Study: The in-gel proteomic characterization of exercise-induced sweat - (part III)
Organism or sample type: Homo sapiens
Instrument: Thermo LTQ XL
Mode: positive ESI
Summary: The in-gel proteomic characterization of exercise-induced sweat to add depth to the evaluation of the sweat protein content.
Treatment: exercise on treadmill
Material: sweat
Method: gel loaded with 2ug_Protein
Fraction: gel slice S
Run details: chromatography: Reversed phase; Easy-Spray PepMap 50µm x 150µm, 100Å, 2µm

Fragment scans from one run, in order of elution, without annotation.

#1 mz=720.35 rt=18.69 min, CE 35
mz;rel. int.
710.85;48
703.40;66
702.43;999
701.79;160
700.39;628
690.56;460
685.39;41
684.43;180
672.54;347
654.54;67
626.15;32
623.55;47
606.00;120
592.37;41
574.37;549
556.38;238
552.40;55
544.36;94
526.35;73
423.39;91
395.46;50

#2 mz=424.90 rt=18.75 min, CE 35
mz;rel. int.
424.74;84
423.14;38
415.25;85
407.79;35
406.98;665
406.11;365
395.49;39
389.45;37
383.86;81
383.04;73
381.23;34
380.06;32
354.28;99
331.04;356
330.23;72
311.09;138
310.10;62
289.14;39
158.99;999

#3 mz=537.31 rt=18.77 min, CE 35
mz;rel. int.
520.40;38
519.31;999
477.34;426
422.92;31
381.28;216

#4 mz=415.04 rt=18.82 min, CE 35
mz;rel. int.
399.17;47
396.91;97
344.73;139
326.98;999
300.95;86

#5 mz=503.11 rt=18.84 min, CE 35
mz;rel. int.
502.75;35
484.92;180
467.07;36
461.88;33
415.02;256
409.00;80
389.31;37
341.03;112
298.81;53
281.14;999
276.11;64
258.17;93
240.10;41
221.08;51
199.22;33

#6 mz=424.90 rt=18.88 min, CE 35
mz;rel. int.
424.84;106
417.19;45
416.32;62
415.30;76
410.31;33
407.90;59
406.95;541
406.08;247
389.46;52
383.87;67
383.00;32
348.84;64
339.05;33
333.57;46
330.97;442
329.77;74
310.90;96
309.74;45
158.93;999

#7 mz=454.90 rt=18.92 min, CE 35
mz;rel. int.
454.90;116
446.28;138
445.34;83
444.18;78
438.02;169
436.91;999
436.13;280
435.08;124
427.34;110
419.10;138
418.00;106
413.82;96
411.21;112
410.26;318
392.84;71
360.86;246
360.00;71
358.89;134
356.37;67
341.05;62
318.81;111
308.65;56

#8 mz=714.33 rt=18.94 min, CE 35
mz;rel. int.
697.57;47
696.46;510
695.56;90
684.57;999
683.82;120
678.53;33
666.37;541
654.51;107
648.38;37
633.42;31
620.04;54
618.50;30
609.47;64
600.57;36
599.77;95
586.35;166
568.26;288
556.38;91
538.33;111
457.21;76

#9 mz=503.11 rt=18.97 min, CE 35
mz;rel. int.
493.64;33
484.88;155
484.00;65
467.18;49
462.11;46
415.14;236
408.92;107
388.99;83
341.05;107
298.64;83
281.06;999
276.21;41
265.11;41
258.17;98
221.22;99

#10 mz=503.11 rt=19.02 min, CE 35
mz;rel. int.
493.66;49
485.82;39
484.98;173
483.92;47
415.12;258
409.11;81
389.04;63
341.03;110
298.71;37
281.10;999
276.12;77
265.13;31
258.12;85
240.21;38
226.95;37
221.19;65

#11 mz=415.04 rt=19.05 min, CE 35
mz;rel. int.
396.96;105
396.24;34
344.71;122
326.98;999
321.08;35
300.97;85

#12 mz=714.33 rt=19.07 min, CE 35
mz;rel. int.
697.14;80
696.45;272
695.69;145
684.48;999
677.55;54
666.37;353
654.50;83
619.75;39
599.79;114
586.37;163
568.31;256
556.27;79
540.45;37
538.17;93
457.22;50
427.29;37

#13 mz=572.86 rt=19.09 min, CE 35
mz;rel. int.
564.13;90
563.24;284
556.06;96
555.12;999
554.17;314
543.40;94
542.43;83
537.06;58
535.09;76
533.99;72
531.86;71
528.80;61
527.32;61
524.43;56
515.88;97
513.26;68
512.31;81
479.07;265
478.00;105
458.97;402
457.84;165
436.84;127

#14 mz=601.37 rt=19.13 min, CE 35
mz;rel. int.
584.04;250
583.25;915
566.33;330
565.10;188
506.82;102
487.01;174
455.17;183
437.30;222
431.33;999
427.30;169
409.93;154
398.29;355
374.22;124
370.36;287
356.24;202
353.20;205
339.22;121
328.00;87
317.34;88
299.12;349
271.16;88
204.11;158

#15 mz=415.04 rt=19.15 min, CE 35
mz;rel. int.
399.23;42
397.05;79
396.45;47
344.76;135
327.01;999
300.89;73

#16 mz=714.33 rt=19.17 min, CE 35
mz;rel. int.
697.49;53
696.47;395
695.86;76
684.54;999
683.92;208
678.42;57
677.52;50
676.26;33
667.50;48
666.39;380
654.48;119
649.37;44
648.38;49
636.51;49
609.49;53
599.72;57
586.30;238
568.20;416
556.30;113
538.28;207
457.24;74
427.37;35

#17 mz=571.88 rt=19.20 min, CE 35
mz;rel. int.
571.88;100
564.00;137
563.22;101
556.32;109
555.52;470
554.72;999
553.73;342
546.09;74
542.13;108
537.28;82
536.33;81
531.86;93
530.73;135
529.12;83
514.96;84
512.75;115
509.12;75
479.12;175
478.21;105
459.01;419
458.08;243
437.00;116

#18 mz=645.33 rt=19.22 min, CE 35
mz;rel. int.
636.67;125
628.86;69
627.86;457
626.97;459
625.49;999
610.43;404
608.82;70
603.84;80
584.49;69
580.75;63
570.08;78
550.92;98
531.16;118
530.52;88
508.96;66
477.36;80
471.10;76
449.29;141
418.37;88
392.24;315
361.47;75
346.24;128

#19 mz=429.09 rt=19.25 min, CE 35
mz;rel. int.
410.87;79
358.64;101
340.98;999
318.88;60

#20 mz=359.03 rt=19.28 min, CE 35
mz;rel. int.
358.69;72
341.97;50
340.96;999
327.07;99
288.06;38
271.04;94
270.05;203
269.04;112
268.04;57
264.96;51

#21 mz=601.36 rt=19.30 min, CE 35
mz;rel. int.
592.62;108
583.68;599
582.99;431
566.53;175
564.83;103
486.94;148
455.13;169
437.44;301
431.34;999
427.32;145
410.24;179
398.23;391
374.31;252
370.31;456
356.28;190
353.28;188
339.03;126
317.23;95
299.10;441
271.11;104
211.20;109
204.18;202

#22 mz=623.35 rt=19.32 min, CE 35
mz;rel. int.
606.28;46
605.57;106
604.65;73
588.46;33
529.02;36
508.98;50
495.27;999

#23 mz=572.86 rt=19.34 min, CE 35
mz;rel. int.
564.23;280
561.68;66
555.99;172
555.09;999
554.07;363
551.01;77
550.11;103
537.43;85
536.07;121
531.95;70
531.01;67
528.94;103
526.97;70
513.35;80
512.16;92
503.24;92
479.13;135
478.25;184
477.27;79
459.00;493
458.01;243
436.81;125

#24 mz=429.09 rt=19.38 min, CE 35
mz;rel. int.
410.86;91
358.79;76
357.94;43
341.00;999
318.99;66

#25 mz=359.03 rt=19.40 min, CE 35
mz;rel. int.
358.97;51
342.26;54
341.05;999
340.41;186
327.02;92
314.96;34
270.96;54
270.02;279
269.11;155
268.29;75
265.01;52

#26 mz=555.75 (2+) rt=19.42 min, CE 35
mz;rel. int.
964.35;88
850.61;81
849.56;457
734.45;72
636.20;54
619.22;52
606.43;183
547.00;999
545.64;56
538.84;135
538.08;463
537.12;253
525.24;86
505.16;71
501.41;146
488.16;81
475.32;254
460.89;76
440.95;106
377.20;59
275.15;73
262.16;65

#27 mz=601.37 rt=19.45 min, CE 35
mz;rel. int.
584.26;124
583.50;725
582.76;359
566.51;366
564.90;145
506.96;133
487.25;119
455.36;160
437.37;324
431.38;999
427.33;291
410.40;160
398.31;242
374.27;183
370.29;400
355.99;175
353.26;262
339.09;126
317.36;175
299.18;269
211.15;126
204.08;186

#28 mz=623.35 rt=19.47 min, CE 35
mz;rel. int.
614.11;35
606.13;35
605.18;127
588.55;41
508.91;40
495.27;999

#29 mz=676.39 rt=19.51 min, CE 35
mz;rel. int.
660.05;166
658.58;999
657.90;336
628.37;204
561.72;200
530.38;518
512.37;481
502.37;623
494.32;342
485.35;156
467.19;163
401.04;402
399.08;254
389.28;684
373.21;169
354.15;155
288.12;257
276.26;521
269.92;495
258.15;735
243.18;166
240.14;312

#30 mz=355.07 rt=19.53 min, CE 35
mz;rel. int.
339.19;34
284.91;165
267.02;999
